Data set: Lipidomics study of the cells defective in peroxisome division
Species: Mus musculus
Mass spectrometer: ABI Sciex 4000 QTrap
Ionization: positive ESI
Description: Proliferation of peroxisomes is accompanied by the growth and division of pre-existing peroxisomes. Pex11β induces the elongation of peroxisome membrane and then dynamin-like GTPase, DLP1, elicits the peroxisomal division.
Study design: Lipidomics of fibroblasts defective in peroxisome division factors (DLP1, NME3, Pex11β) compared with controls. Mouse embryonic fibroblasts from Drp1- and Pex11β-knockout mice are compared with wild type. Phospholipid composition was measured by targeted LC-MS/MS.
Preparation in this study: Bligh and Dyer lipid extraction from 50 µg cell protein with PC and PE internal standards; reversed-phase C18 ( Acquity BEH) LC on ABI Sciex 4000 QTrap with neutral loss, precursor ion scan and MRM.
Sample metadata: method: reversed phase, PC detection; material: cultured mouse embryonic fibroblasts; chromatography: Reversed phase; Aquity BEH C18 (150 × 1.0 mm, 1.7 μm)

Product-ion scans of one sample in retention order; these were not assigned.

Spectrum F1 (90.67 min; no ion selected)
428.3 / 33.3, 430.6 / 33.3, 461.3 / 33.3, 463.3 / 66.7, 604.4 / 100.0, 604.8 / 66.7, 605.0 / 66.7, 605.4 / 66.7
977.5 / 66.7, 1129.1 / 66.7

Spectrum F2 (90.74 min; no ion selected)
412.4 / 33.3, 413.4 / 33.3, 523.6 / 66.7, 592.2 / 66.7, 592.8 / 66.7, 604.5 / 100.0, 904.1 / 66.7, 928.8 / 66.7
954.9 / 66.7, 1190.2 / 66.7

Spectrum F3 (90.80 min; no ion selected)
433.9 / 50.0, 439.4 / 50.0, 440.8 / 50.0, 447.4 / 50.0, 476.4 / 50.0, 481.3 / 50.0, 604.8 / 100.0, 854.3 / 100.0
903.4 / 100.0, 929.3 / 100.0

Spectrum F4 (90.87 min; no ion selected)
592.4 / 50.0, 592.8 / 50.0, 593.4 / 100.0, 593.9 / 50.0, 604.3 / 75.0, 604.5 / 75.0, 604.9 / 75.0, 928.7 / 50.0
929.4 / 50.0, 954.5 / 50.0

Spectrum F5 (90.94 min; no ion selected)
401.9 / 50.0, 453.3 / 25.0, 454.4 / 25.0, 534.6 / 50.0, 604.7 / 75.0, 605.0 / 100.0, 605.7 / 50.0, 606.4 / 50.0
619.0 / 50.0, 810.0 / 50.0

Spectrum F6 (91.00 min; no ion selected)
413.8 / 50.0, 441.8 / 50.0, 572.6 / 100.0, 592.3 / 100.0, 592.9 / 100.0, 593.2 / 100.0, 618.2 / 100.0, 902.6 / 100.0
928.5 / 100.0, 929.1 / 100.0

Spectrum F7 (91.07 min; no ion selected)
411.9 / 33.3, 445.3 / 33.3, 467.8 / 33.3, 604.6 / 100.0, 607.2 / 66.7, 636.7 / 66.7, 744.7 / 66.7, 746.6 / 66.7
902.5 / 66.7, 902.8 / 66.7

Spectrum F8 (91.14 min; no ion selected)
424.6 / 25.0, 426.4 / 25.0, 458.6 / 25.0, 478.7 / 25.0, 604.4 / 100.0, 604.8 / 50.0, 605.3 / 50.0, 606.1 / 50.0
621.8 / 50.0, 929.7 / 50.0

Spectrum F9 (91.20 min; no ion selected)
427.2 / 33.3, 444.4 / 33.3, 468.6 / 33.3, 480.1 / 100.0, 604.3 / 66.7, 605.0 / 100.0, 639.3 / 66.7, 894.7 / 66.7
902.8 / 66.7, 904.3 / 66.7

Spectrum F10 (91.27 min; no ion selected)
412.1 / 66.7, 424.3 / 33.3, 604.3 / 66.7, 604.5 / 66.7, 604.6 / 100.0, 607.4 / 66.7, 904.7 / 66.7, 955.7 / 66.7
1033.4 / 66.7, 1092.1 / 66.7

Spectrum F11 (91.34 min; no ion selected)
409.2 / 33.3, 415.5 / 33.3, 480.8 / 66.7, 592.6 / 66.7, 592.9 / 100.0, 593.3 / 66.7, 604.8 / 66.7, 632.7 / 66.7
981.2 / 66.7, 1144.5 / 66.7

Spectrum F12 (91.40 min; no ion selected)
425.7 / 50.0, 466.5 / 50.0, 488.8 / 50.0, 591.7 / 75.0, 592.6 / 50.0, 593.9 / 50.0, 604.2 / 50.0, 604.8 / 50.0
655.9 / 50.0, 928.6 / 100.0
